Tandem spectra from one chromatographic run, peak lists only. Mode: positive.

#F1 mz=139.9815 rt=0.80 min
80.944 , 8; 82.026 , 19; 95.974 , 4; 98.954 , 13; 98.981 , 9; 99.042 , 5; 99.954 , 19; 102.970 , 7; 108.020 , 9; 109.012 , 7; 114.970 , 10; 115.971 , 5; 116.000 , 8; 116.964 , 15; 117.005 , 6; 118.024 , 10; 120.973 , 9; 121.971 , 18; 122.970 , 10; 126.961 , 10; 137.040 , 9; 139.982 , 100

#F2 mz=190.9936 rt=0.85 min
84.963 , 5; 98.954 , 11; 99.953 , 8; 105.962 , 9; 108.934 , 6; 115.973 , 8; 116.962 , 5; 119.055 , 8; 121.971 , 5; 126.968 , 9; 139.980 , 7; 141.981 , 6; 143.996 , 10; 149.968 , 29; 155.104 , 7; 166.979 , 17; 167.978 , 100; 168.979 , 19; 172.981 , 8; 179.999 , 7; 180.982 , 7; 185.972 , 6

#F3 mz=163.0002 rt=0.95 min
84.956 , 30; 97.990 , 34; 106.036 , 94; 106.063 , 49; 116.005 , 68; 116.967 , 46; 121.969 , 83; 125.984 , 38; 127.983 , 26; 132.993 , 29; 138.984 , 72; 139.982 , 66; 140.097 , 12; 143.994 , 29; 145.052 , 60; 146.969 , 61; 149.980 , 58; 152.030 , 62; 162.998 , 100

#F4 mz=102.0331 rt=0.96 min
79.018 , 60; 79.057 , 5; 79.073 , 5; 84.959 , 6; 88.023 , 100; 92.074 , 3; 97.028 , 41; 98.024 , 5; 99.947 , 4; 100.031 , 9; 100.136 , 3; 102.035 , 10

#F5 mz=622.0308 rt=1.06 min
83.021 , 14; 172.099 , 23; 173.971 , 17; 247.928 , 28; 268.003 , 17; 351.956 , 18; 367.845 , 20; 371.975 , 19; 385.353 , 21; 411.974 , 16; 413.282 , 15; 413.982 , 15; 421.467 , 15; 426.888 , 21; 436.800 , 15; 454.909 , 15; 475.986 , 17; 477.995 , 20; 486.330 , 24; 539.997 , 24; 541.032 , 15; 622.034 , 100

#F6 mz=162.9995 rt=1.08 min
84.960 , 14; 98.978 , 12; 116.067 , 9; 117.057 , 18; 120.020 , 13; 121.970 , 11; 121.997 , 10; 123.971 , 11; 133.025 , 23; 138.985 , 15; 139.982 , 100; 140.031 , 16; 141.984 , 7; 142.014 , 18; 143.959 , 14; 143.995 , 13; 144.996 , 13; 145.958 , 9; 152.059 , 18; 159.990 , 8; 160.061 , 11; 162.998 , 11

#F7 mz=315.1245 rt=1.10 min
103.922 , 38; 145.097 , 54; 149.059 , 100; 151.170 , 34; 164.917 , 41; 165.093 , 38; 207.046 , 48; 213.019 , 50; 216.890 , 65; 217.898 , 37; 236.107 , 36; 243.959 , 44; 248.912 , 44; 254.119 , 41; 254.895 , 51; 255.053 , 38; 264.898 , 54; 269.960 , 36; 273.184 , 31; 293.021 , 40; 298.159 , 50; 313.206 , 37

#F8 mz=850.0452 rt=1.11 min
233.080 , 33; 339.080 , 43; 371.108 , 39; 451.948 , 37; 499.989 , 33; 511.039 , 41; 531.891 , 43; 635.237 , 44; 675.954 , 30; 676.004 , 39; 678.311 , 39; 702.840 , 56; 708.200 , 40; 712.795 , 45; 723.044 , 33; 754.941 , 32; 760.458 , 37; 761.757 , 37; 795.817 , 31; 807.998 , 100; 822.612 , 32; 850.039 , 61

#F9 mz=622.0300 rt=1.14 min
204.965 , 20; 208.964 , 15; 232.989 , 14; 245.996 , 18; 246.920 , 18; 250.913 , 18; 311.943 , 13; 347.979 , 16; 363.029 , 19; 414.952 , 14; 431.806 , 16; 493.846 , 17; 494.125 , 25; 510.841 , 22; 516.781 , 13; 518.079 , 14; 534.861 , 17; 545.345 , 15; 553.402 , 17; 579.473 , 15; 620.446 , 14; 622.024 , 100

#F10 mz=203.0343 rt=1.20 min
90.973 , 14; 115.977 , 39; 133.973 , 38; 139.981 , 60; 144.000 , 100; 144.133 , 18; 144.995 , 47; 160.966 , 72; 161.983 , 61; 162.009 , 72; 163.000 , 58; 175.098 , 47; 179.984 , 54; 180.021 , 60; 180.191 , 13; 186.973 , 70; 187.006 , 21; 193.080 , 18

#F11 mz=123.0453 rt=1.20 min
79.017 , 77; 80.021 , 41; 82.028 , 36; 88.023 , 100; 91.027 , 36; 92.021 , 20; 97.025 , 36; 100.032 , 29; 101.083 , 10; 101.111 , 6; 102.032 , 36; 104.009 , 32; 105.068 , 27; 105.933 , 23; 109.038 , 24; 110.841 , 24; 111.040 , 31; 112.016 , 40; 123.043 , 87

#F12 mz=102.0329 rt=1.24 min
79.016 , 34; 80.034 , 12; 84.961 , 11; 88.022 , 100; 90.072 , 6; 91.024 , 13; 91.923 , 10; 95.080 , 10; 97.026 , 45; 99.096 , 7; 100.028 , 9

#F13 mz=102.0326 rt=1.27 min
78.919 , 9; 79.017 , 48; 84.959 , 7; 84.972 , 7; 88.022 , 100; 91.025 , 22; 92.039 , 5; 97.028 , 49

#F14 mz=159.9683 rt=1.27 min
98.128 , 18; 112.062 , 57; 113.962 , 37; 114.975 , 40; 115.983 , 52; 128.948 , 40; 129.105 , 56; 131.979 , 38; 136.068 , 4; 138.040 , 48; 140.023 , 43; 141.089 , 10; 141.956 , 100; 141.992 , 35; 142.972 , 23; 159.972 , 74

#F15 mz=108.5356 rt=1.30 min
80.048 , 69; 86.006 , 93; 88.020 , 82; 97.027 , 94; 98.995 , 69; 100.036 , 69; 106.031 , 100

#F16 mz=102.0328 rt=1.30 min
79.016 , 100; 82.018 , 21; 82.963 , 6; 83.975 , 16; 84.957 , 36; 88.022 , 95; 88.957 , 8; 88.977 , 12; 90.906 , 8; 91.025 , 26; 97.028 , 33; 100.032 , 17

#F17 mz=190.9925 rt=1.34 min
84.958 , 15; 87.049 , 16; 97.992 , 14; 116.962 , 23; 121.972 , 14; 125.983 , 16; 126.923 , 12; 130.084 , 13; 130.934 , 12; 131.089 , 24; 137.972 , 13; 138.983 , 11; 139.981 , 44; 149.966 , 33; 166.979 , 13; 167.976 , 100; 168.975 , 32; 169.973 , 10; 171.983 , 11; 172.975 , 10; 174.939 , 11; 190.993 , 18

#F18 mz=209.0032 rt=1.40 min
122.974 , 16; 125.969 , 5; 143.999 , 17; 144.957 , 19; 150.930 , 23; 154.053 , 19; 158.988 , 16; 166.986 , 17; 169.218 , 7; 175.100 , 22; 176.984 , 8; 181.051 , 18; 181.994 , 30; 184.984 , 25; 185.988 , 100; 186.993 , 17; 187.978 , 18; 189.926 , 19; 195.021 , 25

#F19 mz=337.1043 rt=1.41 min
99.116 , 100; 216.032 , 90; 217.039 , 80; 226.025 , 10; 230.139 , 47; 238.895 , 84; 239.987 , 71; 252.848 , 57; 256.878 , 43; 264.929 , 31; 266.232 , 10; 266.887 , 10; 267.021 , 80; 277.995 , 100; 278.997 , 69; 297.942 , 78; 306.691 , 10; 312.937 , 67; 328.972 , 86; 330.069 , 10; 335.411 , 24

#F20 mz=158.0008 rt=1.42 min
94.964 , 67; 95.972 , 60; 106.991 , 83; 120.061 , 57; 125.005 , 100; 130.980 , 63; 139.937 , 78; 139.985 , 82; 154.916 , 82

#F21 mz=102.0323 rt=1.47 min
79.016 , 50; 85.040 , 22; 88.022 , 100; 89.987 , 10; 91.024 , 16; 97.027 , 49; 102.029 , 9

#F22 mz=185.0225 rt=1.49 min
85.027 , 28; 97.993 , 33; 109.027 , 36; 113.965 , 18; 129.051 , 50; 130.964 , 38; 141.959 , 31; 142.960 , 28; 143.996 , 100; 144.977 , 25; 149.938 , 34; 156.121 , 35; 156.976 , 22; 160.975 , 42; 162.007 , 44; 163.009 , 33; 167.070 , 27; 168.972 , 29; 180.017 , 27

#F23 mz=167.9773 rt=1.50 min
84.013 , 9; 84.961 , 11; 116.966 , 10; 120.851 , 7; 122.974 , 7; 125.069 , 8; 125.957 , 7; 126.949 , 21; 129.056 , 10; 136.954 , 9; 139.979 , 16; 144.000 , 9; 144.962 , 19; 145.966 , 10; 149.967 , 27; 150.971 , 9; 153.972 , 7; 155.987 , 7; 158.853 , 7; 162.011 , 7; 164.988 , 8; 167.978 , 100

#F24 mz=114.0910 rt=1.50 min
113.966 , 16; 114.043 , 8; 114.065 , 22; 114.092 , 100

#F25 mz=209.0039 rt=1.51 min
85.099 , 30; 97.991 , 46; 110.097 , 53; 116.964 , 35; 125.987 , 28; 126.952 , 56; 149.073 , 30; 149.943 , 47; 151.109 , 30; 157.994 , 82; 159.008 , 46; 164.972 , 9; 167.945 , 22; 167.980 , 36; 168.103 , 9; 173.971 , 30; 175.040 , 21; 180.992 , 32; 181.022 , 27; 184.973 , 33; 185.988 , 100; 186.963 , 36

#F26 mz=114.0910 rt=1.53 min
96.962 , 11; 114.091 , 100

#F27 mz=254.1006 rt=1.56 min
80.945 , 25; 132.947 , 10; 135.117 , 39; 147.069 , 41; 152.979 , 44; 172.096 , 53; 173.096 , 26; 177.121 , 35; 180.936 , 50; 185.939 , 36; 194.012 , 19; 201.920 , 20; 204.112 , 40; 212.010 , 33; 219.123 , 21; 219.153 , 24; 226.010 , 10; 231.943 , 45; 237.229 , 51; 239.150 , 17; 242.894 , 28; 254.101 , 100

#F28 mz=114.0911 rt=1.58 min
79.050 , 12; 96.079 , 14; 96.962 , 15; 114.090 , 100

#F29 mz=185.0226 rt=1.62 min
81.035 , 70; 82.945 , 61; 97.967 , 43; 97.989 , 77; 98.961 , 46; 101.950 , 70; 112.071 , 61; 116.968 , 67; 117.981 , 58; 125.989 , 64; 127.091 , 62; 127.974 , 67; 141.957 , 62; 143.997 , 73; 155.109 , 54; 159.970 , 50; 161.970 , 54; 162.007 , 96; 166.011 , 54; 167.006 , 55; 179.980 , 75; 180.015 , 100

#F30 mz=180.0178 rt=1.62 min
84.958 , 46; 95.973 , 58; 101.950 , 36; 139.979 , 100; 140.985 , 69; 144.989 , 60; 155.954 , 49; 157.997 , 44; 159.960 , 48; 162.013 , 44; 163.116 , 40; 166.975 , 70; 167.984 , 55; 169.076 , 32

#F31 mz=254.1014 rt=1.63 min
95.084 , 19; 98.985 , 30; 130.099 , 22; 134.993 , 9; 139.152 , 31; 143.994 , 25; 146.994 , 20; 166.968 , 25; 171.978 , 22; 172.096 , 100; 173.096 , 20; 194.070 , 22; 211.018 , 21; 214.006 , 16; 215.043 , 22; 219.206 , 23; 222.135 , 15; 222.981 , 21; 239.156 , 36; 243.018 , 20; 250.916 , 22; 254.101 , 69

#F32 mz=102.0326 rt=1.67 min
79.017 , 48; 79.094 , 11; 82.024 , 21; 84.961 , 24; 85.051 , 3; 88.025 , 100; 88.063 , 8; 89.024 , 7; 97.028 , 29; 97.084 , 3; 100.032 , 30

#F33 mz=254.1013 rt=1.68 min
88.050 , 33; 118.996 , 9; 133.911 , 23; 136.931 , 23; 141.955 , 31; 158.973 , 26; 168.970 , 38; 172.104 , 86; 186.029 , 50; 194.081 , 28; 195.997 , 21; 213.010 , 13; 229.919 , 30; 230.954 , 20; 231.141 , 36; 234.950 , 15; 239.144 , 31; 254.104 , 100

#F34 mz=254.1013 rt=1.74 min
83.086 , 39; 114.071 , 5; 115.891 , 5; 133.082 , 51; 148.982 , 19; 158.082 , 46; 162.994 , 59; 172.098 , 100; 173.101 , 44; 183.001 , 53; 191.995 , 59; 194.075 , 30; 212.021 , 45; 212.954 , 47; 213.997 , 46; 219.220 , 29; 236.898 , 60; 239.152 , 45; 245.071 , 53; 248.892 , 38

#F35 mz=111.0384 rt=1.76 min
77.880 , 21; 79.016 , 20; 87.069 , 26; 87.106 , 17; 87.986 , 5; 87.999 , 24; 88.022 , 52; 90.001 , 22; 96.011 , 21; 97.026 , 100; 99.014 , 78; 99.108 , 8; 100.032 , 26; 100.090 , 9; 104.142 , 15; 106.035 , 47; 108.025 , 20; 111.042 , 21

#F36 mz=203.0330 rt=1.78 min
84.958 , 38; 97.101 , 25; 120.965 , 31; 136.141 , 4; 139.980 , 32; 144.001 , 100; 144.989 , 40; 160.993 , 40; 162.006 , 94; 162.089 , 8; 169.014 , 13; 169.086 , 33; 181.012 , 37; 198.987 , 19; 203.032 , 35

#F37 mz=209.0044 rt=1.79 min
97.987 , 7; 98.958 , 30; 125.987 , 38; 142.028 , 40; 143.997 , 24; 146.939 , 21; 163.027 , 24; 166.988 , 17; 167.011 , 33; 167.099 , 22; 167.974 , 22; 168.000 , 18; 171.039 , 26; 179.991 , 29; 181.003 , 6; 181.973 , 19; 185.990 , 100; 186.116 , 22; 186.993 , 20; 187.137 , 24; 195.983 , 30; 198.045 , 31

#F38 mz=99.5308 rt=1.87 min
79.016 , 39; 80.945 , 51; 87.006 , 53; 88.024 , 48; 90.018 , 56; 91.024 , 47; 91.885 , 14; 96.009 , 15; 97.027 , 100

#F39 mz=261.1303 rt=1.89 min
97.989 , 18; 138.995 , 18; 143.995 , 37; 152.059 , 8; 159.978 , 21; 162.008 , 33; 163.043 , 6; 191.982 , 11; 194.952 , 11; 201.034 , 16; 203.049 , 19; 204.022 , 22; 219.999 , 24; 221.042 , 27; 235.073 , 20; 239.056 , 20; 239.830 , 2; 251.081 , 16; 261.130 , 100

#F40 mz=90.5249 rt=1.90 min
75.041 , 4; 79.015 , 43; 87.001 , 42; 88.023 , 100

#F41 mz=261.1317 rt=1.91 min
101.949 , 34; 119.046 , 16; 123.078 , 32; 162.013 , 22; 173.015 , 24; 175.988 , 21; 178.997 , 16; 179.820 , 2; 183.055 , 19; 186.105 , 12; 196.947 , 8; 197.995 , 22; 202.955 , 25; 203.987 , 33; 216.059 , 20; 218.885 , 24; 221.038 , 6; 225.055 , 8; 238.039 , 20; 244.111 , 12; 249.891 , 22; 261.132 , 100

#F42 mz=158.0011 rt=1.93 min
91.966 , 4; 97.970 , 51; 106.992 , 100; 113.963 , 12; 114.969 , 39; 144.960 , 44; 158.002 , 56

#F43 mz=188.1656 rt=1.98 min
113.027 , 30; 123.118 , 52; 125.069 , 81; 125.989 , 67; 130.088 , 97; 138.986 , 44; 144.005 , 63; 146.119 , 36; 148.915 , 67; 148.971 , 95; 155.082 , 73; 158.000 , 53; 163.971 , 49; 165.982 , 100; 166.984 , 53; 169.977 , 50; 171.135 , 64; 181.949 , 40

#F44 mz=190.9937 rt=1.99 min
87.043 , 7; 107.957 , 6; 121.973 , 11; 125.992 , 10; 128.021 , 6; 130.086 , 14; 135.956 , 7; 137.999 , 9; 139.982 , 15; 143.997 , 9; 149.967 , 26; 150.967 , 6; 153.913 , 6; 154.973 , 7; 158.979 , 6; 164.090 , 9; 166.004 , 7; 166.980 , 6; 167.979 , 100; 168.980 , 12; 170.063 , 8; 190.992 , 7

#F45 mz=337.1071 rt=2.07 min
102.055 , 35; 122.966 , 20; 151.092 , 35; 171.137 , 36; 178.926 , 29; 189.007 , 24; 208.984 , 32; 238.048 , 31; 244.885 , 32; 252.058 , 22; 254.882 , 22; 276.010 , 13; 289.919 , 27; 292.215 , 6; 294.831 , 35; 296.075 , 17; 297.747 , 10; 311.189 , 19; 319.286 , 25; 327.938 , 20; 335.193 , 26; 337.110 , 100

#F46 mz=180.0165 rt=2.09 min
109.970 , 62; 116.973 , 100; 120.974 , 41; 138.984 , 27; 139.965 , 42; 142.971 , 35; 143.999 , 46; 157.991 , 48; 162.006 , 67; 167.976 , 37; 169.071 , 59; 170.049 , 71

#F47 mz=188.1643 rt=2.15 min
84.956 , 20; 95.933 , 22; 119.975 , 8; 120.976 , 22; 127.110 , 22; 128.952 , 32; 130.090 , 59; 135.944 , 21; 138.984 , 32; 139.987 , 27; 140.995 , 24; 143.993 , 33; 146.021 , 22; 147.973 , 22; 148.971 , 24; 155.067 , 29; 162.004 , 27; 163.010 , 28; 165.984 , 89; 166.983 , 11; 172.138 , 31; 188.168 , 100

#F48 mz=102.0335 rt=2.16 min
79.016 , 62; 83.119 , 5; 84.959 , 23; 88.024 , 100; 89.027 , 24; 90.046 , 7; 97.027 , 50; 100.035 , 30; 102.035 , 21

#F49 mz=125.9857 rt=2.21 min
84.957 , 100; 85.941 , 38; 99.003 , 38; 102.965 , 35; 108.953 , 35; 111.991 , 56; 119.135 , 5; 125.989 , 59

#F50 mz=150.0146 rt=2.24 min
88.012 , 28; 90.975 , 73; 107.953 , 31; 126.027 , 38; 127.011 , 41; 127.985 , 28; 128.021 , 4; 131.927 , 33; 132.007 , 36; 150.016 , 100

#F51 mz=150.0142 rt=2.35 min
97.031 , 65; 113.965 , 41; 114.988 , 57; 115.913 , 100; 131.979 , 53; 138.899 , 5; 138.977 , 36; 139.975 , 33; 146.035 , 64; 150.015 , 55

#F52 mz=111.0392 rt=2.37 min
87.003 , 52; 88.022 , 40; 96.013 , 48; 97.012 , 43; 97.028 , 100; 99.012 , 43; 100.009 , 51; 100.029 , 24; 106.012 , 7; 108.017 , 31

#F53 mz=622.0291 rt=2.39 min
226.921 , 20; 246.921 , 22; 251.043 , 19; 254.930 , 21; 267.932 , 28; 330.775 , 23; 332.850 , 22; 393.976 , 20; 411.979 , 24; 415.984 , 23; 455.988 , 26; 457.845 , 19; 464.133 , 22; 469.970 , 33; 492.131 , 22; 495.777 , 28; 497.784 , 27; 540.014 , 34; 547.876 , 22; 558.025 , 22; 563.030 , 27; 622.030 , 100

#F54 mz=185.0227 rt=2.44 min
84.945 , 37; 114.956 , 36; 122.987 , 34; 124.050 , 45; 125.987 , 45; 128.947 , 27; 142.021 , 41; 142.961 , 31; 143.998 , 100; 149.972 , 44; 157.989 , 55; 161.965 , 48; 162.003 , 51; 163.116 , 62; 163.942 , 45; 165.079 , 63; 179.018 , 11; 180.015 , 37

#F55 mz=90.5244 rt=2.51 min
79.019 , 44; 88.022 , 100; 88.554 , 12; 90.525 , 48

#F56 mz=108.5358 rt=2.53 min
87.004 , 24; 97.029 , 30; 97.514 , 32; 98.512 , 100; 106.033 , 33; 108.538 , 21

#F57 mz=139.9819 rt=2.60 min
82.027 , 30; 84.960 , 29; 98.985 , 23; 113.960 , 23; 114.969 , 30; 116.001 , 6; 116.964 , 92; 117.919 , 11; 120.146 , 12; 126.961 , 22; 139.982 , 100

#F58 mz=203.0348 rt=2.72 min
84.960 , 53; 109.027 , 49; 144.011 , 60; 160.821 , 4; 161.003 , 42; 161.988 , 32; 162.008 , 100; 162.969 , 36; 162.999 , 18; 163.999 , 15; 167.964 , 4; 171.028 , 31; 177.013 , 36; 179.003 , 36; 180.020 , 38; 180.976 , 47; 182.940 , 4; 185.116 , 41; 192.015 , 31

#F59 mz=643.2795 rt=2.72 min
83.021 , 42; 193.091 , 44; 209.980 , 38; 253.110 , 39; 282.950 , 45; 337.914 , 50; 365.120 , 46; 371.756 , 49; 372.896 , 61; 373.948 , 46; 390.341 , 40; 394.970 , 62; 428.162 , 45; 441.186 , 49; 455.940 , 45; 481.192 , 42; 495.988 , 38; 499.843 , 62; 577.704 , 51; 581.539 , 49; 609.483 , 47; 643.286 , 100

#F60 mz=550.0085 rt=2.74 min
254.124 , 40; 285.810 , 34; 299.953 , 43; 360.863 , 32; 402.769 , 34; 448.301 , 34; 450.535 , 41; 488.850 , 36; 490.328 , 31; 492.020 , 47; 500.195 , 36; 503.263 , 31; 518.998 , 100; 519.510 , 40; 523.402 , 35; 526.992 , 33; 527.023 , 38; 527.476 , 41; 531.479 , 36; 535.760 , 42; 537.008 , 30; 545.960 , 36

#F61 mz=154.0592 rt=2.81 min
81.067 , 5; 82.031 , 12; 101.023 , 9; 101.029 , 9; 101.035 , 10; 113.961 , 7; 127.036 , 32; 127.076 , 8; 131.974 , 7; 136.924 , 6; 136.982 , 7; 137.038 , 6; 137.059 , 8; 141.051 , 8; 142.012 , 10; 143.995 , 9; 151.036 , 8; 154.060 , 100

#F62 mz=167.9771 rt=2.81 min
84.957 , 100; 98.956 , 26; 100.957 , 23; 106.052 , 10; 108.963 , 24; 123.076 , 30; 125.002 , 20; 125.988 , 50; 138.986 , 25; 139.048 , 24; 139.979 , 85; 143.980 , 30; 143.998 , 26; 144.953 , 23; 145.003 , 24; 149.936 , 11; 149.970 , 25; 149.992 , 20; 150.148 , 11; 162.005 , 26; 164.040 , 21; 167.977 , 75

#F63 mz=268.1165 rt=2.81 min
146.104 , 21; 151.148 , 31; 156.054 , 37; 164.085 , 23; 172.101 , 27; 183.117 , 30; 186.114 , 100; 186.993 , 23; 187.121 , 37; 188.128 , 22; 190.130 , 31; 191.118 , 39; 201.022 , 33; 201.093 , 34; 204.016 , 28; 210.153 , 28; 215.145 , 34; 221.150 , 28; 245.984 , 26; 251.084 , 28; 266.216 , 28; 268.113 , 50

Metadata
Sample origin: Pan troglodytes
MS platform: maXis
Preparation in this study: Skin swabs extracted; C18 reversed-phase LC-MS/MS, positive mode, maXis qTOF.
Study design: Skin swabs from Hadza people and from chimpanzees, plus environmental items such as repellents, were profiled by untargeted LC-MS/MS. The design compares skin of different body sites and species against control blanks.
Run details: material: skin swab; method: C18 reversed-phase, positive mode, maXis
Project: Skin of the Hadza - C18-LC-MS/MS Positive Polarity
